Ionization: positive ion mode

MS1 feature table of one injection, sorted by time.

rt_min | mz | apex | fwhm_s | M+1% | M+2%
11.31 | 139.990 | 3.7e1 | 13 | - | -
11.31 | 112.519 | 2.0e1 | 9 | - | -
11.32 | 201.005 | 1.3e1 | 2 | - | -
11.32 | 101.509 | 9.7e0 | 15 | - | -
11.33 | 100.510 | 4.5e1 | 14 | - | -
11.33 | 580.291 | 2.0e1 | 5 | - | -
11.34 | 100.011 | 1.1e1 | 6 | - | -
11.34 | 112.959 | 7.1e0 | 4 | - | -
11.34 | 114.975 | 6.1e0 | 6 | - | -
11.35 | 506.268 | 1.2e1 | 4 | - | -
11.36 | 101.073 | 1.1e1 | 3 | - | -
11.37 | 524.296 | 9.1e0 | 6 | - | -
11.38 | 140.992 | 1.9e1 | 4 | - | -
11.40 | 337.277 | 2.3e1 | 5 | - | -
11.40 | 102.097 | 8.2e0 | 7 | - | -
11.41 | 527.254 | 1.7e1 | 4 | - | -
11.41 | 261.222 | 1.3e1 | 6 | - | -
11.42 | 288.633 | 8.1e0 | 5 | - | -
11.42 | 184.991 | 3.2e1 | 23 | - | -
11.43 | 111.519 | 2.4e1 | 4 | - | -
11.43 | 287.633 | 1.7e1 | 7 | - | -
11.44 | 111.522 | 2.6e1 | 43 | - | -
11.44 | 523.015 | 8.1e0 | 6 | - | -
11.45 | 113.967 | 5.0e1 | 26 | - | -
11.45 | 144.984 | 8.6e0 | 6 | - | -
11.46 | 336.266 | 3.5e1 | 9 | - | -
11.47 | 637.204 | 1.2e1 | 4 | - | -
11.48 | 139.988 | 3.6e1 | 5 | - | -
11.48 | 569.245 | 1.6e1 | 3 | - | -
11.48 | 100.014 | 1.6e1 | 4 | - | -
11.48 | 159.971 | 1.5e1 | 5 | - | -
11.49 | 532.350 | 4.5e1 | 4 | - | -
11.49 | 261.227 | 4.1e1 | 6 | - | -
11.49 | 130.011 | 6.1e0 | 5 | - | -
11.50 | 201.017 | 1.1e1 | 5 | - | -
11.51 | 537.305 | 4.5e1 | 6 | - | -
11.51 | 497.310 | 1.7e1 | 11 | - | -
11.51 | 140.961 | 7.1e0 | 3 | - | -
11.52 | 479.297 | 4.6e1 | 3 | - | -
11.52 | 115.969 | 2.7e1 | 12 | - | -
11.52 | 580.283 | 2.4e1 | 3 | - | -
11.52 | 635.200 | 2.1e1 | 9 | - | -
11.52 | 632.195 | 1.4e1 | 10 | - | -
11.52 | 117.965 | 9.1e0 | 3 | - | -
11.53 | 523.293 | 2.0e1 | 5 | - | -
11.53 | 633.207 | 1.9e1 | 12 | - | -
11.53 | 112.523 | 1.4e1 | 2 | - | -
11.53 | 596.312 | 1.4e1 | 5 | - | -
11.53 | 125.971 | 1.0e1 | 4 | - | -
11.53 | 101.509 | 8.1e0 | 5 | - | -
11.53 | 110.519 | 6.1e0 | 4 | - | -
11.53 | 128.955 | 2.3e1 | 5 | - | -
11.54 | 539.260 | 6.1e0 | 5 | - | -
11.55 | 505.261 | 1.1e1 | 4 | - | -
11.55 | 185.988 | 1.0e1 | 6 | - | -
11.56 | 479.304 | 4.2e1 | 3 | - | -
11.56 | 155.001 | 2.0e1 | 12 | - | -
11.56 | 102.133 | 7.7e0 | 6 | - | -
11.57 | 101.011 | 7.1e0 | 4 | - | -
11.58 | 139.995 | 3.4e1 | 3 | - | -
11.58 | 501.282 | 8.1e0 | 5 | - | -
11.59 | 115.966 | 2.3e1 | 9 | - | -
11.59 | 158.005 | 1.3e1 | 4 | - | -
11.60 | 113.019 | 1.8e1 | 7 | - | -
11.60 | 201.008 | 1.5e1 | 5 | - | -
11.62 | 141.002 | 2.6e1 | 6 | - | -
11.62 | 469.242 | 2.5e1 | 6 | - | -
11.62 | 159.965 | 7.6e0 | 3 | - | -
11.63 | 337.282 | 4.3e1 | 4 | - | -
11.64 | 130.968 | 1.8e1 | 9 | - | -
11.64 | 532.351 | 1.7e1 | 4 | - | -
11.64 | 337.278 | 4.4e1 | 7 | - | -
11.66 | 522.309 | 4.6e1 | 3 | - | -
11.66 | 336.267 | 1.4e1 | 8 | - | -
11.67 | 145.958 | 1.7e1 | 5 | - | -
11.67 | 165.990 | 1.5e1 | 9 | - | -
11.67 | 153.960 | 8.1e0 | 5 | - | -
11.68 | 169.990 | 7.1e0 | 5 | - | -
11.70 | 354.273 | 1.4e1 | 5 | - | -
11.70 | 333.245 | 2.3e1 | 5 | - | -
11.70 | 100.009 | 1.2e1 | 7 | - | -
11.70 | 452.253 | 1.2e1 | 3 | - | -
11.70 | 100.959 | 7.1e0 | 5 | - | -
11.71 | 186.967 | 3.5e1 | 10 | - | -
11.71 | 101.513 | 8.1e0 | 3 | - | -
11.71 | 101.072 | 8.1e0 | 6 | - | -
11.72 | 532.358 | 1.9e1 | 11 | - | -
11.73 | 112.519 | 2.3e1 | 13 | - | -
11.73 | 156.991 | 1.2e1 | 4 | - | -
11.73 | 137.970 | 8.7e0 | 7 | - | -
11.75 | 128.957 | 2.1e1 | 10 | - | -
11.75 | 597.307 | 1.7e1 | 7 | - | -
11.75 | 140.959 | 9.3e0 | 5 | - | -
11.77 | 169.979 | 9.3e0 | 14 | - | -
11.77 | 523.283 | 9.1e0 | 4 | - | -
11.77 | 144.974 | 6.3e0 | 3 | - | -
11.77 | 114.968 | 6.1e0 | 7 | - | -
11.78 | 143.963 | 3.9e1 | 26 | - | -
11.78 | 635.217 | 1.0e1 | 5 | - | -
11.79 | 126.978 | 5.1e0 | 3 | - | -
